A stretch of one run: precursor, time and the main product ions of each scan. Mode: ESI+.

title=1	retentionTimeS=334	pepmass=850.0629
mass;int
243.943;13
321.167;15
529.182;14
612.830;18
656.258;16
675.986;27
808.002;100
809.013;21
822.207;32
850.053;71

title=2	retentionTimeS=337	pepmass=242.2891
mass;int
165.167;8
205.198;9
225.219;6
242.286;100

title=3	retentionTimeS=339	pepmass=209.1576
mass;int
141.088;100
165.130;83

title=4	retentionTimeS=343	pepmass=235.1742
mass;int
179.112;54
180.107;91
189.050;91
217.102;100

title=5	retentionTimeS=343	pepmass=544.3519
mass;int
146.982;24
184.075;100
267.107;16
307.933;15
322.188;18
345.854;15
365.171;18
373.045;26
443.107;15
498.826;15

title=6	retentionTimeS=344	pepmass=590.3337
mass;int
104.114;51
178.036;28
225.112;31
267.113;28
343.227;32
385.274;51
479.019;42
531.238;100
532.264;26
587.815;30

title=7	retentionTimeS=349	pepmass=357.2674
mass;int
118.044;18
204.083;65
257.104;50
272.130;87
303.285;53
334.167;20
334.742;24
335.936;26
337.251;100
341.235;80

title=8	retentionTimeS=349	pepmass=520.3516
mass;int
184.077;100
230.926;30
321.927;41
341.246;36
343.872;39
383.178;33
489.915;37
502.330;55
503.120;34
509.984;35

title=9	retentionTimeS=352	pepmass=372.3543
mass;int
227.070;14
229.926;14
241.032;16
255.111;17
283.262;100
284.263;12
285.278;16
300.833;13
310.318;14
316.179;12

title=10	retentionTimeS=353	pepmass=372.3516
mass;int
175.022;24
178.905;16
283.262;100
284.268;16
285.272;23
312.054;15
315.239;12
337.224;28
355.334;18
369.051;22

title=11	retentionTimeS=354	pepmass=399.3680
mass;int
115.960;18
228.069;22
250.895;15
251.024;19
296.288;100
357.153;21
365.106;12
367.000;23
397.182;26
397.278;21

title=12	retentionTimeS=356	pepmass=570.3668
mass;int
104.109;29
109.101;4
155.069;3
166.064;5
184.072;100
185.070;4
258.111;7
387.286;4
493.284;3
552.338;11

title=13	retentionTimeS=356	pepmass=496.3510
mass;int
184.073;100
185.075;8
294.910;2
307.226;3
421.215;4
448.833;3
451.140;3
470.010;3
481.295;3
494.244;3

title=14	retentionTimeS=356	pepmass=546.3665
mass;int
184.074;100
252.129;24
262.941;24
279.121;20
297.235;19
357.151;19
450.099;26
529.354;24
544.335;31
546.363;47

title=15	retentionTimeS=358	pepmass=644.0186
mass;int
137.019;9
169.025;12
275.826;9
308.092;9
359.188;10
375.412;11
399.036;10
504.998;10
606.967;10
644.023;100

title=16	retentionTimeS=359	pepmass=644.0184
mass;int
151.116;21
210.091;25
224.107;22
240.105;44
333.982;27
518.189;16
610.024;22
615.010;22
623.359;25
644.018;100

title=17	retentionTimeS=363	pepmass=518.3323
mass;int
104.108;100
184.074;75
241.135;31
271.935;22
277.156;31
278.022;23
279.165;22
459.246;90
460.239;42
507.499;22

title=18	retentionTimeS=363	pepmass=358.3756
mass;int
254.109;15
270.981;19
301.143;100
314.338;13
321.176;12
324.385;12
340.361;22
340.772;8
341.373;15
342.276;3

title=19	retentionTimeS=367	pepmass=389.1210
mass;int
169.053;32
207.039;40
223.061;92
225.043;100
281.049;39
298.091;33
299.063;65
300.060;27
346.971;27
367.203;28

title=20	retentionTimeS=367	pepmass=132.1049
mass;int
86.098;55
113.969;13
116.973;14
132.104;100

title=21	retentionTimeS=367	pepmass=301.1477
mass;int
145.104;68
151.936;59
242.210;68
248.095;67
265.041;100

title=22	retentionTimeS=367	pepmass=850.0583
mass;int
225.183;13
236.962;20
248.920;14
313.174;12
431.949;26
475.221;16
577.256;13
695.995;13
808.000;100
808.999;36

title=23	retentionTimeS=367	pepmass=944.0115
mass;int
171.024;98
283.137;67
399.140;46
593.057;55
610.241;47
645.184;51
869.516;100
871.097;53
887.519;42
907.050;61

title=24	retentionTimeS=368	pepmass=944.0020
mass;int
234.018;89
284.788;65
315.088;99
363.154;70
485.270;66
534.749;100
824.751;71
874.138;73
896.663;63
922.996;83

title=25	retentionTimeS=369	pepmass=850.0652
mass;int
104.106;40
360.947;27
524.863;41
655.950;38
673.461;29
675.970;46
807.994;100
809.000;72
809.999;27
847.197;46

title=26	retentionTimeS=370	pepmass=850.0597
mass;int
104.108;13
129.105;15
319.923;20
486.282;15
518.313;19
738.670;14
807.997;100
809.001;20
839.207;19
850.050;37

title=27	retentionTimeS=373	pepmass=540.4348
mass;int
125.028;21
227.202;24
239.090;15
283.279;17
340.323;100
341.310;18
446.900;14
484.054;15
498.500;26
520.529;22

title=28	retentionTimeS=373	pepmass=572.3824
mass;int
104.108;52
123.122;13
125.000;11
184.075;100
258.108;15
322.747;9
393.333;16
494.840;9
510.521;12
570.386;10

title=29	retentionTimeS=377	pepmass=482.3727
mass;int
104.106;100
184.068;56
194.029;66
279.148;63
341.300;94
342.300;70
353.207;75
439.499;72
442.207;97
464.066;66

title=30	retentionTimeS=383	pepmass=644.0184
mass;int
99.084;8
329.118;10
337.242;6
487.441;6
567.093;5
606.269;6
609.980;5
624.067;7
642.276;11
644.011;100

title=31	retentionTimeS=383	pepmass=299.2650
mass;int
97.039;63
111.119;100
253.265;41
263.232;43
281.239;50
283.256;35
297.230;9

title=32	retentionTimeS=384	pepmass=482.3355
mass;int
223.170;25
341.300;100
407.181;21
414.938;26
428.994;23
440.485;24
454.788;21
464.298;69
479.245;52
480.237;32

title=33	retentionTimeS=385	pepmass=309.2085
mass;int
137.095;4
215.131;10
237.105;13
247.176;8
293.193;6
307.162;6
309.206;100

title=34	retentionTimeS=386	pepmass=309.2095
mass;int
87.056;11
138.062;13
192.148;13
201.076;5
221.082;10
237.108;7
269.110;12
307.218;13
309.206;100

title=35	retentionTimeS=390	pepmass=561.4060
mass;int
193.048;2
283.172;2
396.650;2
404.927;1
425.830;1
500.277;1
508.873;2
558.368;3
558.440;2
561.398;100

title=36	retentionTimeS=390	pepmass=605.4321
mass;int
184.072;3
319.228;4
353.162;3
378.792;4
382.057;4
427.709;6
474.994;4
602.474;4
602.502;3
605.424;100

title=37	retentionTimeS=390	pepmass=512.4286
mass;int
103.040;14
123.040;19
133.083;41
199.102;16
215.057;15
327.203;38
495.334;14
495.388;100
496.398;37
510.361;33

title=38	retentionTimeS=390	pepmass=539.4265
mass;int
104.105;45
133.078;37
191.064;33
297.235;27
301.323;34
352.173;39
536.371;100
537.370;41
537.393;40
539.433;34

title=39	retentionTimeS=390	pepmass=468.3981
mass;int
177.108;13
241.143;10
257.041;13
283.166;10
316.153;17
350.156;13
403.236;19
432.199;12
451.357;100
452.372;28

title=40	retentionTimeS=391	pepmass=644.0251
mass;int
95.016;52
252.094;62
319.237;100
345.240;47
370.941;48
386.247;58
438.878;50
559.175;42
616.401;63
641.141;49

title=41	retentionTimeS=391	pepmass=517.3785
mass;int
184.058;92
194.982;100
225.884;76
245.933;55
276.951;87
303.083;80
314.281;58
328.861;44
365.160;48
491.034;69

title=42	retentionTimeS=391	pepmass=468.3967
mass;int
177.105;39
197.084;37
278.068;24
283.176;54
305.119;28
321.235;73
365.969;23
389.191;36
451.372;100
452.377;29

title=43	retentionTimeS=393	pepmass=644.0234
mass;int
116.010;81
121.103;100
347.299;80
355.090;78
358.137;93
392.304;99
435.009;93
473.267;78
478.028;95
622.273;82

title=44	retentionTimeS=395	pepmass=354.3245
mass;int
100.065;17
141.014;18
295.270;19
311.143;16
313.286;8
313.316;18
331.302;100
332.327;17
333.146;20

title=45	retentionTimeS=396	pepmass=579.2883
mass;int
190.046;100
226.860;49
253.220;90
341.309;54
407.160;50
423.191;55
431.034;46
452.070;59
561.261;58
577.415;66

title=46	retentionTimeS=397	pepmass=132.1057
mass;int
86.098;78
91.106;5
113.963;8
114.966;8
116.971;8
132.103;100

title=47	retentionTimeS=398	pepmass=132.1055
mass;int
86.099;41
107.041;10
132.104;100

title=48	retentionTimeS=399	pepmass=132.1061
mass;int
86.099;100
90.507;18
99.515;81
100.511;7
124.881;3

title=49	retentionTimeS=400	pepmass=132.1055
mass;int
86.100;74
113.960;8
132.102;100

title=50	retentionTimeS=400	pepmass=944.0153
mass;int
301.144;100
322.282;86
407.951;82
510.182;83
511.089;56
570.199;77
578.982;69
639.067;51
640.817;73
941.235;60

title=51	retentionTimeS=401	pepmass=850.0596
mass;int
85.093;27
173.976;40
175.989;41
429.936;29
431.936;28
563.987;45
675.984;30
700.434;29
808.008;100
809.026;31

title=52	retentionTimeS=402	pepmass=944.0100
mass;int
105.102;100
260.818;64
308.139;79
336.847;74
425.214;68
528.084;83
550.812;77
571.965;63
578.133;70
884.029;65

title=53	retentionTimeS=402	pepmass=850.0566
mass;int
137.096;18
177.118;21
234.923;18
236.965;21
442.002;29
523.953;21
675.991;32
807.993;100
808.036;56
809.015;39

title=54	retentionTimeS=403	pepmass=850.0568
mass;int
104.112;22
359.937;14
430.118;11
440.012;17
520.187;14
521.303;13
543.966;11
675.984;20
808.000;100
812.035;13

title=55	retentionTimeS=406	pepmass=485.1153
mass;int
125.036;7
268.091;10
340.999;7
344.092;8
367.191;8
403.183;10
483.272;7
483.412;7
483.447;7
485.112;100

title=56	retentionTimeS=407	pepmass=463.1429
mass;int
223.067;90
224.060;62
225.050;30
266.998;40
268.995;36
281.055;61
297.087;100
299.059;80
371.120;30
372.102;31

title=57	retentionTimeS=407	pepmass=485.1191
mass;int
182.084;7
215.147;6
225.062;7
299.072;8
300.109;5
303.066;8
355.073;6
436.899;6
442.944;5
485.114;100

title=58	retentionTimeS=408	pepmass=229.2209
mass;int
89.062;100
117.100;54
117.960;23
121.104;52
159.136;51

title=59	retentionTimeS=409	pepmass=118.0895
mass;int
90.725;10
99.512;9
115.527;15
118.088;100

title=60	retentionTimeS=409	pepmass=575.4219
mass;int
184.075;61
252.927;54
282.961;41
315.174;63
326.229;44
370.985;72
461.080;59
487.164;47
512.022;46
572.478;100

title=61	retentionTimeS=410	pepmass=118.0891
mass;int
118.088;100
118.121;11
118.145;5

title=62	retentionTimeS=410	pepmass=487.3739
mass;int
111.083;83
124.037;100
152.027;63
197.075;72
285.177;79
305.243;74
315.273;76
353.301;65
387.286;64
415.825;62

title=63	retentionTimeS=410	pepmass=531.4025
mass;int
151.155;100
215.915;79
223.984;78
333.016;76
359.244;74
367.885;99
384.264;80
395.256;79
436.928;91
468.988;72

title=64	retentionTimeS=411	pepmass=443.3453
mass;int
168.036;69
277.285;100
299.262;20
304.089;62
321.201;74
340.024;63
343.283;59
401.813;69
429.093;50
441.312;49

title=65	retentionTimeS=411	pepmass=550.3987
mass;int
104.104;13
173.991;5
184.075;44
185.083;7
188.149;5
215.997;11
527.991;6
532.375;11
537.473;5
550.391;100

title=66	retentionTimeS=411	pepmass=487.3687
mass;int
96.921;69
168.048;92
267.943;80
275.007;100
299.156;67
364.805;39
415.877;65
462.162;52
464.931;52
485.107;58

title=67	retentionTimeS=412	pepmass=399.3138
mass;int
97.064;67
183.956;82
204.064;59
238.262;100
243.058;61
254.959;79
258.079;70
327.832;78
333.959;52
392.194;57

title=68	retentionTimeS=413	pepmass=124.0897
mass;int
123.088;28
124.040;45
124.087;100
124.113;33

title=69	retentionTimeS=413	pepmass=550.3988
mass;int
104.110;60
115.969;65
184.071;68
186.089;44
269.253;46
383.989;34
527.986;38
528.989;100
531.168;46
547.351;41

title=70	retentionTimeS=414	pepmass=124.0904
mass;int
123.081;19
124.087;100
124.352;9

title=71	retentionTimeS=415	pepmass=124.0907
mass;int
124.089;100

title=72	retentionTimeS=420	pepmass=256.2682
mass;int
158.984;60
237.148;83
238.215;97
238.967;44
239.132;66
251.047;100

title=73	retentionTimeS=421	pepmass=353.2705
mass;int
95.015;6
97.045;6
131.089;12
293.195;8
313.299;8
313.976;6
331.304;38
335.213;8
351.218;7
353.269;100

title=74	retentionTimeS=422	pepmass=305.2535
mass;int
121.100;77
123.115;78
135.116;61
151.113;54
179.105;57
189.130;70
203.179;81
235.168;100
278.160;54
287.234;55

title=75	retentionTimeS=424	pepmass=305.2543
mass;int
145.007;72
153.011;61
165.124;55
184.853;75
203.175;100
231.181;48
247.051;65
283.123;40
287.113;79
287.242;41

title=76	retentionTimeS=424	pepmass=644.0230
mass;int
196.939;52
272.946;77
305.139;59
336.092;58
345.205;56
353.991;64
476.277;51
641.316;57
641.918;70
642.480;100

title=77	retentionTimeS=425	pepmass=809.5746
mass;int
111.115;88
217.190;67
319.903;68
327.921;47
331.167;69
440.009;45
542.244;100
592.655;66
630.087;52
715.207;47

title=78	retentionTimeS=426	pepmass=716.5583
mass;int
134.093;24
147.119;43
335.195;25
430.720;19
436.900;19
437.132;23
452.129;29
540.194;21
594.836;19
716.549;100

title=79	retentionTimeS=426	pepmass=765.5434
mass;int
452.136;20
462.159;12
506.658;17
535.259;14
541.089;19
566.944;16
609.349;16
632.219;20
763.267;14
765.534;100

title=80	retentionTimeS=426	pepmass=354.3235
mass;int
117.071;28
157.110;18
184.886;18
205.114;22
237.080;24
320.195;24
331.303;100
332.302;23
338.340;43
349.325;21

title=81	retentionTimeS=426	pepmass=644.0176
mass;int
175.006;84
227.058;73
348.297;73
366.940;100
371.947;83
386.867;89
397.315;93
403.220;52
438.191;93
472.182;56

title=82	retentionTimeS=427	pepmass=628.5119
mass;int
99.118;16
133.086;15
164.042;14
167.040;18
239.144;17
249.181;15
356.074;12
415.246;16
611.475;27
628.503;100

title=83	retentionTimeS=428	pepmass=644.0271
mass;int
225.164;59
255.046;46
258.810;53
317.109;58
322.273;43
358.995;44
369.209;100
427.164;40
514.994;52
634.236;48

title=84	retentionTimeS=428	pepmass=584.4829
mass;int
177.121;36
221.143;58
257.008;28
265.152;18
303.284;26
329.322;22
375.239;21
478.669;17
567.442;100
568.464;29

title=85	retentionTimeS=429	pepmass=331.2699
mass;int
93.070;100
131.084;53
133.992;44
151.113;54
239.179;34
249.191;43
262.188;56
275.194;70
299.106;38
313.269;43

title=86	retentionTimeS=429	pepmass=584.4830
mass;int
133.090;50
134.093;35
239.152;50
283.167;34
301.098;55
376.143;32
437.172;33
567.386;33
567.456;100
568.448;33

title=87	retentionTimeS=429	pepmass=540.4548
mass;int
133.090;21
140.151;22
141.177;22
209.111;21
327.201;23
435.357;22
523.419;100
524.416;32
538.367;23
540.447;93

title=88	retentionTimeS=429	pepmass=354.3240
mass;int
80.946;68
125.060;43
131.095;58
173.130;53
213.126;48
296.268;44
313.280;39
314.303;44
331.304;100
338.336;38

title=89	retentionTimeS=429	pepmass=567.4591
mass;int
97.067;37
113.131;59
133.089;100
239.989;47
282.278;61
298.299;44
310.306;49
378.096;46
397.022;52
565.549;55

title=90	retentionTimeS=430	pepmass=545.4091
mass;int
139.012;5
161.132;6
264.136;5
364.342;4
385.265;4
475.917;5
507.790;4
523.237;4
524.944;5
545.405;100

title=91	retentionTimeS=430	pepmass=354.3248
mass;int
93.035;26
99.061;35
103.060;35
129.076;30
181.160;31
189.164;26
216.003;27
219.178;26
311.165;26
331.305;100

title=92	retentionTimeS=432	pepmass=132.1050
mass;int
86.099;49
113.964;14
132.105;100

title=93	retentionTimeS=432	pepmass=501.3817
mass;int
115.963;30
154.967;24
265.020;25
298.169;20
302.942;25
333.932;22
396.363;28
408.842;38
416.326;21
501.380;100

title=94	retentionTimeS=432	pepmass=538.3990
mass;int
104.107;69
176.060;59
184.042;83
207.065;100
234.038;71
240.106;63
283.279;84
365.913;63
484.143;57
503.009;94

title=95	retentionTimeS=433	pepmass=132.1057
mass;int
86.099;100
87.105;16
124.971;15
132.105;98

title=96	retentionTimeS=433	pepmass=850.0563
mass;int
239.006;23
436.924;22
565.955;19
676.969;20
688.440;17
789.982;18
807.997;100
808.998;30
809.032;23
850.059;21

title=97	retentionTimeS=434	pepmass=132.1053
mass;int
86.099;24
87.101;67
100.855;21
110.104;43
128.965;100

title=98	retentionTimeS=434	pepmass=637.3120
mass;int
147.121;7
163.018;7
337.027;29
393.085;10
525.180;12
546.454;6
581.254;22
582.245;27
602.768;7
637.307;100

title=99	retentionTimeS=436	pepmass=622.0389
mass;int
267.942;29
269.936;22
289.945;34
331.955;23
393.965;35
413.977;34
415.976;21
455.981;23
477.988;48
540.001;100

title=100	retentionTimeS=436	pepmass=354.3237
mass;int
80.946;17
132.090;12
157.076;14
254.290;16
296.150;17
313.295;34
331.298;100
332.305;25
333.309;16
352.181;12

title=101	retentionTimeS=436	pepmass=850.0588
mass;int
209.073;27
228.913;21
363.289;21
471.983;20
619.935;17
671.500;25
808.001;100
808.995;43
846.612;28
850.048;24

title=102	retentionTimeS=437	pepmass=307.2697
mass;int
95.085;97
132.100;42
183.136;33
184.076;31
188.162;37
223.163;30
237.187;52
272.874;30
288.750;35
305.251;100

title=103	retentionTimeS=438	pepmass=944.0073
mass;int
198.862;79
245.836;100
324.814;57
325.125;86
438.894;64
475.276;63
497.121;64
671.697;75
693.527;54
769.802;54

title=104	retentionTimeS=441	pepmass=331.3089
mass;int
117.073;20
176.150;19
202.863;20
214.115;16
223.072;18
277.891;19
313.289;17
315.258;17
329.163;17
331.306;100

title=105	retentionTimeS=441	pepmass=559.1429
mass;int
96.923;89
161.133;70
268.999;74
270.985;75
283.056;66
285.010;97
286.013;73
319.125;100
556.415;73
557.362;95

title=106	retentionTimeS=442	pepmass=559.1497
mass;int
197.076;33
215.068;44
283.156;40
355.060;27
358.060;30
372.077;29
373.108;82
374.093;100
375.078;25
524.462;26

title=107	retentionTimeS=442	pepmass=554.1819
mass;int
223.064;34
285.020;37
299.057;24
300.056;19
323.168;23
355.064;52
371.100;100
372.098;29
373.085;20
373.121;28

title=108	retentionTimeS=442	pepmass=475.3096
mass;int
236.129;15
251.047;100
252.051;44
307.110;54
309.116;18
359.082;17
363.172;71
419.240;79
420.242;33
433.870;19

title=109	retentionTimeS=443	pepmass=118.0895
mass;int
87.776;33
118.087;100

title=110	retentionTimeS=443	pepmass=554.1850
mass;int
191.997;19
223.064;53
253.145;17
267.009;19
327.209;24
359.066;17
371.096;100
371.128;18
372.081;23
373.105;26

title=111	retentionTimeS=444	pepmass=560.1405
mass;int
174.015;92
195.062;68
226.049;85
373.109;76
377.311;71
388.267;68
519.253;72
520.266;100
558.301;79
560.139;82

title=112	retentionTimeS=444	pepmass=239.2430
mass;int
95.086;100
96.088;38
97.107;44
109.107;33
123.120;35
137.132;49
140.064;36
169.202;35
205.115;21
239.242;37

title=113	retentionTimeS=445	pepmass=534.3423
mass;int
251.052;45
307.107;51
363.175;68
364.175;23
419.233;30
420.239;20
475.238;11
475.297;100
476.298;21
497.277;14

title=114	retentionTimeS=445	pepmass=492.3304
mass;int
251.048;63
307.106;61
313.182;13
363.173;76
364.174;29
419.234;36
420.238;37
475.296;100
476.305;57
477.305;12

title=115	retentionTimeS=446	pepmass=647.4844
mass;int
173.989;28
283.127;19
331.914;23
398.051;19
519.261;100
520.263;36
604.822;19
644.959;17
645.021;17
645.534;21

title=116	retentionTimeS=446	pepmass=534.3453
mass;int
136.088;17
198.855;18
201.071;17
251.047;34
363.169;35
419.239;24
475.296;100
476.298;15
481.182;14
497.291;20

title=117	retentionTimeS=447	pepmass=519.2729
mass;int
132.100;72
184.073;100
286.952;43
445.168;62
475.287;58
476.282;76
478.771;39
504.338;50
516.346;56
516.400;37

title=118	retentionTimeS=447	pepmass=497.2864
mass;int
179.068;71
184.073;52
185.110;100
253.145;71
379.254;82
387.318;61
438.983;58
441.223;57
457.272;53
478.341;66

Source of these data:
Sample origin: Homo sapiens
Instrument: maXis
Study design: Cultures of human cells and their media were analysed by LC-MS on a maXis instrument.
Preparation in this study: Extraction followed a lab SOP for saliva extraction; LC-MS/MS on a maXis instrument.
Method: maXis
Material: cell culture
Title: Human cell cultures
